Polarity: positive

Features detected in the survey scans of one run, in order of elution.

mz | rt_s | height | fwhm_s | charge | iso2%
484.372 | 738 | 1.3e2 | 32 | - | -
498.386 | 739 | 5.2e1 | 7 | - | -
468.372 | 739 | 3.6e1 | 7 | - | -
366.316 | 740 | 6.3e1 | 7 | - | -
182.968 | 740 | 6.1e1 | 6 | - | -
396.325 | 741 | 6.7e1 | 27 | - | -
423.325 | 741 | 3.6e1 | 10 | - | -
410.333 | 741 | 7.7e1 | 12 | - | -
424.347 | 741 | 4.3e1 | 14 | - | -
115.965 | 742 | 3.4e1 | 40 | - | -
410.339 | 742 | 7.3e1 | 31 | - | -
335.270 | 742 | 6.6e1 | 15 | - | -
379.296 | 742 | 6.3e1 | 8 | - | -
223.990 | 742 | 3.3e1 | 5 | - | -
454.356 | 744 | 5.8e1 | 4 | - | -
130.968 | 744 | 3.5e1 | 18 | - | -
186.962 | 745 | 5.7e1 | 4 | - | -
149.957 | 745 | 4.1e1 | 9 | - | -
223.987 | 745 | 3.4e1 | 8 | - | -
410.345 | 748 | 4.2e1 | 4 | - | -
143.961 | 749 | 4.2e1 | 47 | - | -
454.362 | 750 | 4.9e1 | 11 | - | -
366.308 | 750 | 3.9e1 | 7 | - | -
141.960 | 751 | 6.4e1 | 27 | - | -
182.973 | 752 | 5.3e1 | 6 | - | -
600.457 | 752 | 3.6e1 | 10 | - | -
158.002 | 753 | 8.6e1 | 15 | - | -
528.396 | 755 | 5.6e1 | 13 | - | -
113.965 | 755 | 5.0e1 | 9 | - | -
468.375 | 755 | 3.7e1 | 8 | - | -
366.313 | 756 | 3.5e1 | 4 | - | -
184.985 | 757 | 7.5e1 | 20 | - | -
158.964 | 759 | 7.9e1 | 7 | - | -
498.391 | 760 | 4.1e1 | 12 | - | -
279.156 | 760 | 3.9e1 | 33 | - | -
184.984 | 761 | 6.8e1 | 5 | - | -
182.970 | 762 | 6.1e1 | 5 | - | -
512.405 | 764 | 4.6e1 | 4 | - | -
410.340 | 764 | 4.2e1 | 9 | - | -
149.023 | 765 | 9.1e1 | 37 | - | -
366.315 | 765 | 3.7e1 | 4 | - | -
468.374 | 767 | 5.6e1 | 7 | - | -
528.396 | 767 | 5.3e1 | 8 | - | -
424.355 | 767 | 4.2e1 | 20 | - | -
113.967 | 768 | 3.9e1 | 3 | - | -
440.349 | 769 | 5.4e1 | 16 | - | -
556.426 | 769 | 4.4e1 | 5 | - | -
484.370 | 770 | 6.5e1 | 6 | - | -
468.383 | 770 | 4.4e1 | 5 | - | -
223.984 | 770 | 3.9e1 | 6 | - | -
186.970 | 770 | 6.6e1 | 8 | - | -
380.314 | 771 | 3.2e1 | 5 | - | -
468.376 | 772 | 5.1e1 | 9 | - | -
512.400 | 772 | 5.0e1 | 10 | - | -
143.964 | 772 | 5.4e1 | 3 | - | -
528.403 | 773 | 4.8e1 | 12 | - | -
335.270 | 773 | 3.7e1 | 9 | - | -
130.008 | 774 | 4.2e1 | 33 | - | -
396.326 | 774 | 3.6e1 | 3 | - | -
484.377 | 775 | 5.4e1 | 3 | - | -
113.964 | 775 | 4.3e1 | 20 | - | -
141.959 | 776 | 5.1e1 | 13 | - | -
186.970 | 776 | 5.9e1 | 3 | - | -
556.415 | 776 | 5.0e1 | 17 | - | -
115.964 | 777 | 3.8e1 | 11 | - | -
182.963 | 778 | 6.5e1 | 7 | - | -
223.987 | 778 | 4.5e1 | 8 | - | -
396.333 | 778 | 3.4e1 | 4 | - | -
468.368 | 780 | 4.6e1 | 10 | - | -
556.426 | 780 | 3.3e1 | 4 | - | -
143.960 | 781 | 5.0e1 | 11 | - | -
149.957 | 781 | 3.5e1 | 5 | - | -
526.412 | 781 | 3.4e1 | 9 | - | -
335.272 | 782 | 3.5e1 | 6 | - | -
149.024 | 782 | 3.6e1 | 19 | - | -
614.457 | 782 | 3.3e1 | 6 | - | -
528.398 | 784 | 5.4e1 | 7 | - | -
158.003 | 785 | 6.5e1 | 17 | - | -
141.959 | 785 | 5.3e1 | 7 | - | -
614.464 | 785 | 3.4e1 | 8 | - | -
484.369 | 785 | 6.3e1 | 14 | - | -
484.371 | 786 | 5.8e1 | 17 | - | -
410.345 | 786 | 4.8e1 | 3 | - | -
366.316 | 787 | 3.9e1 | 11 | - | -
149.953 | 788 | 5.1e1 | 75 | - | -
454.362 | 788 | 4.9e1 | 8 | - | -
424.355 | 788 | 3.5e1 | 5 | - | -
528.393 | 788 | 6.1e1 | 2 | - | -
468.372 | 789 | 4.4e1 | 6 | - | -
223.985 | 790 | 4.9e1 | 22 | 1 | -
410.348 | 791 | 4.9e1 | 4 | - | -
440.344 | 792 | 5.0e1 | 4 | - | -
572.416 | 792 | 3.8e1 | 11 | - | -
498.379 | 792 | 3.7e1 | 7 | - | -
141.986 | 792 | 3.9e1 | 24 | - | -
158.001 | 793 | 6.0e1 | 5 | - | -
512.387 | 793 | 3.3e1 | 5 | - | -
526.409 | 793 | 3.4e1 | 9 | - | -
186.975 | 794 | 5.8e1 | 6 | - | -
440.341 | 794 | 4.8e1 | 5 | - | -
614.467 | 794 | 4.4e1 | 8 | - | -
468.376 | 794 | 3.6e1 | 4 | - | -
113.965 | 795 | 4.1e1 | 8 | - | -
396.333 | 795 | 3.7e1 | 5 | - | -
102.507 | 795 | 3.7e1 | 77 | - | -
223.989 | 797 | 5.2e1 | 6 | - | -
512.401 | 797 | 3.9e1 | 6 | - | -
658.484 | 797 | 3.5e1 | 8 | - | -
424.356 | 797 | 3.3e1 | 3 | - | -
182.963 | 798 | 8.1e1 | 21 | - | -
498.390 | 798 | 3.2e1 | 11 | - | -
223.986 | 800 | 4.4e1 | 4 | - | -
512.388 | 800 | 3.9e1 | 9 | - | -
140.995 | 801 | 4.8e1 | 49 | - | -
484.375 | 801 | 6.5e1 | 7 | - | -
440.348 | 801 | 5.1e1 | 20 | - | -
165.986 | 801 | 3.6e1 | 26 | - | -
366.315 | 802 | 3.7e1 | 9 | - | -
468.367 | 803 | 3.8e1 | 9 | - | -
396.330 | 804 | 4.5e1 | 6 | - | -
158.962 | 804 | 6.2e1 | 7 | - | -
424.360 | 804 | 5.0e1 | 10 | - | -
572.429 | 805 | 3.9e1 | 9 | - | -
526.412 | 806 | 5.4e1 | 11 | - | -
113.965 | 806 | 3.9e1 | 23 | - | -
484.368 | 807 | 6.6e1 | 13 | - | -
438.366 | 807 | 3.3e1 | 3 | - | -
454.369 | 807 | 5.0e1 | 6 | - | -
102.127 | 807 | 3.3e1 | 46 | - | -
154.966 | 808 | 3.5e1 | 4 | - | -
570.437 | 810 | 4.2e1 | 18 | 1 | -
424.353 | 810 | 4.2e1 | 3 | - | -
790.558 | 810 | 4.2e1 | 16 | - | -
556.416 | 811 | 3.3e1 | 8 | - | -
223.988 | 811 | 6.5e1 | 14 | - | -
143.960 | 811 | 6.0e1 | 25 | - | -
149.951 | 811 | 4.0e1 | 3 | - | -
482.391 | 812 | 4.8e1 | 19 | - | -
141.985 | 812 | 4.6e1 | 5 | - | -
440.343 | 813 | 5.2e1 | 9 | - | -
141.982 | 814 | 5.5e1 | 3 | - | -
158.964 | 814 | 5.1e1 | 13 | - | -
834.591 | 814 | 4.7e1 | 12 | - | -
243.882 | 814 | 3.3e1 | 18 | - | -
572.423 | 815 | 3.7e1 | 6 | - | -
556.424 | 815 | 3.9e1 | 5 | - | -
436.371 | 815 | 3.4e1 | 3 | - | -
396.330 | 816 | 4.2e1 | 9 | - | -
165.987 | 816 | 3.6e1 | 30 | - | -
335.273 | 816 | 3.7e1 | 10 | - | -
834.580 | 817 | 4.3e1 | 3 | 1 | -
512.396 | 817 | 4.0e1 | 11 | - | -
141.960 | 818 | 4.6e1 | 13 | - | -
149.954 | 818 | 5.0e1 | 17 | - | -
512.403 | 819 | 3.8e1 | 6 | - | -
659.492 | 819 | 3.5e1 | 11 | - | -
454.364 | 819 | 5.2e1 | 4 | - | -
186.979 | 820 | 7.8e1 | 4 | - | -
182.964 | 820 | 8.6e1 | 23 | - | -
790.561 | 820 | 7.0e1 | 18 | - | -
528.394 | 821 | 6.2e1 | 33 | - | -
335.270 | 821 | 3.8e1 | 7 | - | -
658.491 | 821 | 7.8e1 | 14 | - | -
572.430 | 821 | 5.0e1 | 7 | - | -
141.983 | 821 | 4.9e1 | 5 | - | -
115.965 | 821 | 4.6e1 | 47 | - | -
424.359 | 822 | 5.4e1 | 5 | - | -
158.000 | 822 | 3.6e1 | 6 | - | -
556.418 | 822 | 3.6e1 | 8 | - | -
616.460 | 822 | 3.3e1 | 9 | - | -
186.974 | 822 | 6.8e1 | 12 | - | -
366.311 | 822 | 4.4e1 | 9 | - | -
468.376 | 822 | 4.2e1 | 6 | - | -
422.361 | 823 | 3.2e1 | 7 | - | -
498.392 | 823 | 3.9e1 | 4 | - | -
182.962 | 824 | 8.7e1 | 11 | - | -
408.349 | 824 | 4.2e1 | 19 | - | -
746.538 | 824 | 8.5e1 | 17 | - | -
791.573 | 824 | 3.9e1 | 8 | - | -
614.466 | 827 | 8.3e1 | 9 | - | -
366.314 | 827 | 3.4e1 | 3 | - | -
572.419 | 827 | 4.3e1 | 12 | - | -
600.451 | 828 | 3.5e1 | 14 | - | -
540.429 | 828 | 3.4e1 | 10 | - | -
223.986 | 828 | 6.6e1 | 9 | - | -
440.343 | 828 | 5.5e1 | 4 | - | -
379.296 | 828 | 3.4e1 | 8 | - | -
878.599 | 828 | 3.3e1 | 3 | - | -
113.963 | 829 | 3.3e1 | 4 | - | -
482.389 | 829 | 6.2e1 | 7 | 1 | -
790.553 | 830 | 6.2e1 | 4 | - | -
396.325 | 831 | 3.4e1 | 4 | - | -
186.979 | 831 | 6.8e1 | 9 | - | -
335.271 | 831 | 4.0e1 | 11 | - | -
149.951 | 831 | 3.9e1 | 6 | - | -
102.127 | 831 | 3.8e1 | 22 | - | -
156.991 | 831 | 3.3e1 | 15 | - | -
834.584 | 832 | 5.6e1 | 13 | 1 | -
158.967 | 832 | 5.5e1 | 6 | - | -
659.485 | 832 | 4.6e1 | 9 | - | -
615.470 | 832 | 4.1e1 | 4 | - | -
628.485 | 832 | 4.6e1 | 3 | - | -
144.982 | 832 | 3.5e1 | 11 | - | -
153.956 | 832 | 3.5e1 | 5 | - | -
790.558 | 833 | 7.5e1 | 25 | - | -
496.416 | 833 | 4.4e1 | 4 | - | -
158.000 | 833 | 4.1e1 | 16 | - | -
154.969 | 833 | 3.9e1 | 12 | - | -
468.379 | 834 | 4.9e1 | 8 | - | -
410.354 | 834 | 7.6e1 | 7 | - | -
110.018 | 834 | 4.8e1 | 85 | - | -
243.883 | 835 | 4.6e1 | 17 | - | -
527.418 | 835 | 3.5e1 | 7 | - | -
223.987 | 835 | 6.7e1 | 5 | - | -
614.470 | 836 | 1.2e2 | 7 | - | -
424.366 | 836 | 7.7e1 | 5 | - | -
484.372 | 836 | 7.2e1 | 22 | - | -
556.420 | 836 | 4.5e1 | 8 | - | -
498.385 | 836 | 4.2e1 | 4 | - | -
484.378 | 836 | 6.1e1 | 6 | - | -
141.959 | 836 | 4.2e1 | 9 | - | -
366.311 | 836 | 3.9e1 | 7 | - | -
760.549 | 836 | 3.7e1 | 15 | - | -
182.961 | 837 | 9.1e1 | 5 | - | -
703.512 | 837 | 5.3e1 | 25 | 1 | -
512.398 | 837 | 4.7e1 | 16 | - | -
141.983 | 837 | 6.0e1 | 17 | - | -
791.560 | 838 | 3.5e1 | 8 | - | -
616.460 | 838 | 3.4e1 | 10 | - | -
464.403 | 838 | 3.3e1 | 7 | - | -
747.544 | 838 | 4.9e1 | 26 | - | -
335.275 | 839 | 3.8e1 | 8 | - | -
102.129 | 839 | 3.3e1 | 4 | - | -
702.512 | 839 | 1.2e2 | 30 | - | -
834.578 | 839 | 4.2e1 | 7 | - | -
422.363 | 839 | 3.9e1 | 11 | - | -
154.965 | 839 | 3.5e1 | 3 | - | -
746.534 | 840 | 8.8e1 | 9 | 1 | -
436.384 | 840 | 4.6e1 | 12 | - | -
145.954 | 840 | 3.5e1 | 12 | - | -
394.340 | 841 | 4.4e1 | 31 | - | -
366.315 | 841 | 4.1e1 | 4 | - | -
144.984 | 841 | 3.4e1 | 4 | - | -
454.369 | 842 | 4.9e1 | 4 | - | -
450.399 | 842 | 4.5e1 | 13 | - | -
141.958 | 842 | 3.9e1 | 4 | - | -
527.415 | 843 | 4.2e1 | 4 | - | -
570.442 | 844 | 1.2e2 | 11 | - | -
482.393 | 844 | 9.6e1 | 18 | - | -
335.270 | 844 | 4.1e1 | 8 | - | -
149.953 | 844 | 4.1e1 | 5 | - | -
584.453 | 844 | 3.5e1 | 6 | - | -
615.471 | 844 | 6.2e1 | 25 | - | -
158.966 | 845 | 5.1e1 | 9 | - | -
464.408 | 845 | 4.2e1 | 10 | - | -
672.504 | 845 | 3.9e1 | 4 | 1 | -
628.481 | 845 | 3.8e1 | 4 | - | -
678.234 | 845 | 3.8e1 | 6 | - | -
480.434 | 845 | 3.4e1 | 4 | - | -
401.279 | 845 | 3.2e1 | 12 | - | -
452.397 | 846 | 8.5e1 | 15 | - | -
527.421 | 846 | 4.5e1 | 7 | - | -
512.401 | 846 | 4.4e1 | 13 | - | -
476.412 | 846 | 3.6e1 | 7 | - | -
571.447 | 846 | 5.7e1 | 27 | - | -
243.883 | 846 | 4.4e1 | 12 | - | -
462.395 | 846 | 4.1e1 | 4 | - | -
153.957 | 846 | 3.2e1 | 12 | - | -
452.393 | 847 | 9.3e1 | 6 | - | -
143.961 | 847 | 8.0e1 | 41 | - | -
410.346 | 847 | 7.4e1 | 22 | - | -
466.420 | 847 | 4.5e1 | 4 | - | -
834.587 | 847 | 3.8e1 | 4 | - | -
662.209 | 847 | 3.6e1 | 5 | - | -
485.373 | 847 | 3.5e1 | 28 | - | -
450.396 | 847 | 4.8e1 | 6 | - | -
396.333 | 847 | 4.7e1 | 19 | - | -
422.356 | 847 | 4.1e1 | 9 | - | -
448.378 | 847 | 3.7e1 | 21 | - | -
102.507 | 848 | 3.5e1 | 30 | - | -
526.417 | 849 | 1.3e2 | 42 | - | -
408.357 | 849 | 6.2e1 | 14 | - | -
540.440 | 849 | 4.6e1 | 3 | - | -
659.501 | 849 | 4.5e1 | 6 | - | -
141.954 | 849 | 3.6e1 | 5 | - | -
426.390 | 849 | 4.2e1 | 6 | - | -
462.391 | 849 | 4.2e1 | 5 | - | -
570.440 | 850 | 1.3e2 | 30 | - | -
113.015 | 850 | 5.5e1 | 74 | - | -
377.317 | 850 | 3.7e1 | 12 | - | -
678.227 | 850 | 3.4e1 | 5 | - | -
703.521 | 850 | 4.2e1 | 7 | - | -
522.486 | 850 | 3.8e1 | 11 | - | -
564.522 | 850 | 3.4e1 | 7 | - | -
746.534 | 851 | 7.3e1 | 21 | - | -
572.439 | 851 | 6.4e1 | 6 | - | -
335.264 | 851 | 3.3e1 | 4 | - | -
662.212 | 851 | 4.4e1 | 8 | - | -
453.401 | 851 | 3.8e1 | 4 | - | -
464.416 | 852 | 5.2e1 | 5 | - | -
243.880 | 852 | 5.1e1 | 6 | - | -
476.409 | 852 | 4.3e1 | 4 | - | -
487.349 | 852 | 3.8e1 | 3 | - | -
672.497 | 852 | 3.8e1 | 3 | - | -
421.344 | 852 | 3.7e1 | 8 | - | -
356.383 | 852 | 5.4e1 | 13 | - | -
527.416 | 852 | 5.1e1 | 7 | - | -
436.377 | 852 | 5.0e1 | 16 | - | -
412.381 | 852 | 3.3e1 | 15 | - | -
747.529 | 854 | 3.4e1 | 10 | - | -
661.204 | 854 | 8.4e1 | 17 | - | -
408.355 | 854 | 6.9e1 | 12 | - | -
440.349 | 854 | 5.7e1 | 7 | - | -
571.439 | 854 | 5.2e1 | 2 | - | -
468.376 | 854 | 4.8e1 | 12 | - | -
422.358 | 854 | 4.5e1 | 5 | - | -
443.325 | 854 | 4.4e1 | 10 | - | -
115.965 | 854 | 4.4e1 | 51 | - | -
492.432 | 854 | 3.8e1 | 4 | - | -
552.523 | 854 | 3.6e1 | 4 | - | -
149.953 | 855 | 3.7e1 | 11 | - | -
482.392 | 855 | 1.0e2 | 5 | - | -
484.376 | 855 | 8.2e1 | 16 | - | -
540.423 | 855 | 4.1e1 | 4 | - | -
423.341 | 855 | 3.4e1 | 7 | - | -
498.390 | 856 | 5.5e1 | 10 | - | -
747.543 | 856 | 3.6e1 | 10 | - | -
678.223 | 856 | 3.4e1 | 7 | - | -
141.959 | 856 | 3.4e1 | 8 | - | -
158.965 | 857 | 4.3e1 | 8 | - | -
628.480 | 857 | 3.7e1 | 7 | - | -
438.390 | 857 | 9.9e1 | 4 | - | -
476.416 | 857 | 4.9e1 | 4 | - | -
394.333 | 857 | 4.8e1 | 17 | - | -
421.337 | 857 | 4.4e1 | 8 | - | -
438.381 | 858 | 1.1e2 | 19 | - | -
584.462 | 858 | 4.3e1 | 14 | - | -
487.350 | 858 | 4.0e1 | 18 | - | -
396.324 | 858 | 4.4e1 | 5 | - | -
467.425 | 858 | 3.7e1 | 4 | - | -
451.394 | 858 | 3.3e1 | 8 | - | -
790.571 | 859 | 4.4e1 | 5 | - | -
379.304 | 859 | 3.5e1 | 6 | - | -
377.315 | 859 | 3.4e1 | 15 | - | -
588.535 | 859 | 3.3e1 | 5 | - | -
482.397 | 859 | 1.1e2 | 13 | - | -
464.414 | 859 | 7.1e1 | 3 | - | -
424.366 | 859 | 6.4e1 | 10 | - | -
571.445 | 859 | 4.9e1 | 7 | - | -
534.482 | 859 | 3.7e1 | 19 | - | -
504.438 | 859 | 3.6e1 | 7 | - | -
496.416 | 860 | 7.4e1 | 16 | - | -
454.428 | 860 | 4.1e1 | 6 | - | -
564.531 | 860 | 3.6e1 | 4 | - | -
165.988 | 860 | 3.5e1 | 39 | - | -
182.963 | 861 | 1.0e2 | 41 | - | -
572.434 | 861 | 6.3e1 | 6 | - | -
422.358 | 861 | 4.1e1 | 2 | - | -
508.461 | 861 | 4.0e1 | 5 | - | -
566.546 | 861 | 3.3e1 | 12 | - | -
478.424 | 861 | 5.9e1 | 17 | - | -
243.883 | 861 | 5.3e1 | 6 | - | -
542.425 | 861 | 4.8e1 | 4 | - | -
527.423 | 861 | 4.0e1 | 5 | - | -
562.513 | 861 | 3.4e1 | 23 | - | -
574.510 | 862 | 3.9e1 | 5 | - | -
556.431 | 862 | 4.8e1 | 8 | - | -
476.410 | 863 | 5.6e1 | 5 | - | -
571.447 | 864 | 4.8e1 | 4 | - | -
538.515 | 864 | 3.9e1 | 12 | - | -
600.452 | 864 | 3.5e1 | 4 | - | -
396.335 | 864 | 4.8e1 | 4 | - | -
149.955 | 864 | 3.8e1 | 11 | - | -
243.886 | 865 | 4.6e1 | 5 | - | -
284.907 | 865 | 4.3e1 | 24 | - | -
141.959 | 865 | 3.5e1 | 3 | - | -
379.299 | 865 | 3.3e1 | 9 | - | -
366.317 | 865 | 5.2e1 | 6 | - | -
534.492 | 865 | 3.8e1 | 6 | - | -
474.396 | 865 | 3.4e1 | 3 | - | -
540.427 | 866 | 4.6e1 | 8 | - | -
564.522 | 866 | 3.8e1 | 6 | - | -
437.361 | 866 | 3.4e1 | 7 | - | -
440.413 | 867 | 5.7e1 | 7 | - | -
115.967 | 867 | 4.2e1 | 7 | - | -
421.336 | 867 | 3.5e1 | 6 | - | -
462.397 | 867 | 5.5e1 | 14 | - | -
448.383 | 867 | 4.6e1 | 12 | - | -
396.328 | 867 | 4.5e1 | 4 | - | -
546.485 | 867 | 3.5e1 | 8 | - | -
496.393 | 868 | 4.6e1 | 5 | - | -
628.489 | 868 | 4.1e1 | 5 | - | -
592.562 | 868 | 3.8e1 | 11 | - | -
144.982 | 868 | 3.5e1 | 6 | - | -
481.434 | 868 | 3.5e1 | 6 | - | -
463.397 | 868 | 3.4e1 | 8 | - | -
399.299 | 868 | 3.4e1 | 4 | - | -
485.372 | 868 | 3.4e1 | 5 | - | -
494.459 | 868 | 5.2e1 | 4 | - | -
522.484 | 868 | 4.9e1 | 14 | - | -
